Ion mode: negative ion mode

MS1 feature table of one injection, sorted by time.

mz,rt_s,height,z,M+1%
118.928,654,8.1e0,-,-
114.938,656,7.1e0,-,-
236.824,656,4.1e0,-,-
485.288,657,1.0e1,-,-
101.930,657,4.1e0,-,-
402.811,658,3.0e0,-,-
243.823,658,3.0e0,-,-
265.149,659,1.0e1,-,-
145.901,660,1.2e1,-,-
172.957,660,4.1e0,-,-
308.780,662,8.1e0,-,-
240.866,662,7.6e0,-,-
142.898,663,1.0e1,-,-
485.277,663,8.1e0,-,-
148.899,665,1.1e1,-,-
184.889,665,1.0e1,-,-
143.897,666,1.6e1,-,-
114.934,666,9.1e0,-,-
146.932,666,9.0e0,-,-
265.145,668,1.2e1,-,-
148.895,668,7.1e0,-,-
305.792,668,6.1e0,-,-
103.923,668,4.1e0,-,-
190.884,669,1.4e1,-,-
174.860,669,1.3e1,-,-
270.870,669,8.1e0,-,-
134.894,669,7.1e0,-,-
344.860,672,1.3e1,-,-
104.931,672,4.1e0,-,-
144.922,673,1.6e1,-,-
102.933,673,8.1e0,-,-
192.937,673,4.1e0,-,-
270.865,674,1.1e1,-,-
277.144,675,1.4e1,-,-
250.939,675,6.1e0,-,-
475.782,676,6.1e0,-,-
187.889,678,8.1e0,-,-
301.780,678,5.1e0,-,-
113.928,682,7.1e0,-,-
143.897,684,1.4e1,-,-
302.790,684,8.1e0,-,-
142.901,684,6.5e0,-,-
340.859,686,1.2e1,-,-
188.884,687,9.7e0,-,-
118.930,687,6.6e0,-,-
145.899,688,1.1e1,-,-
114.936,688,1.0e1,-,-
176.857,689,6.1e0,-,-
144.897,690,1.4e1,-,-
125.927,692,4.2e0,-,-
174.863,693,1.4e1,-,-
104.925,694,5.1e0,-,-
188.888,695,1.1e1,-,-
148.900,698,1.1e1,-,-
148.896,699,9.1e0,-,-
142.896,699,6.1e0,-,-
264.830,699,4.1e0,-,-
475.820,699,4.1e0,-,-
101.937,703,7.6e0,-,-
190.889,704,1.3e1,-,-
144.900,705,1.6e1,-,-
184.890,705,6.1e0,-,-
102.935,708,1.4e1,-,-
174.860,708,1.2e1,-,-
140.898,709,1.4e1,-,-
488.780,709,7.1e0,-,-
158.896,710,1.4e1,-,-
190.924,710,4.1e0,-,-
148.901,711,8.6e0,-,-
190.890,713,1.0e1,-,-
114.940,713,6.1e0,-,-
318.757,713,6.1e0,-,-
297.234,714,5.1e0,-,-
146.895,716,1.6e1,-,-
925.210,717,5.1e0,-,-
145.902,718,7.1e0,-,-
176.853,719,6.1e0,-,-
154.948,720,8.1e0,-,-
146.926,721,1.0e1,-,-
148.903,721,8.4e0,-,-
104.926,722,5.1e0,-,-
340.863,723,1.3e1,-,-
143.895,723,1.1e1,-,-
140.902,724,1.1e1,-,-
190.883,724,8.1e0,-,-
127.931,726,9.1e0,-,-
118.930,726,5.1e0,-,-
342.849,728,1.1e1,-,-
176.856,728,8.1e0,-,-
140.898,729,8.9e0,-,-
713.173,729,5.1e0,-,-
259.819,731,6.1e0,-,-
129.933,731,5.1e0,-,-
117.928,733,1.7e1,-,-
220.825,733,5.1e0,-,-
114.938,734,6.9e0,-,-
142.904,736,8.0e0,-,-
430.801,736,4.4e0,-,-
146.933,737,7.2e0,-,-
144.923,738,1.7e1,-,-
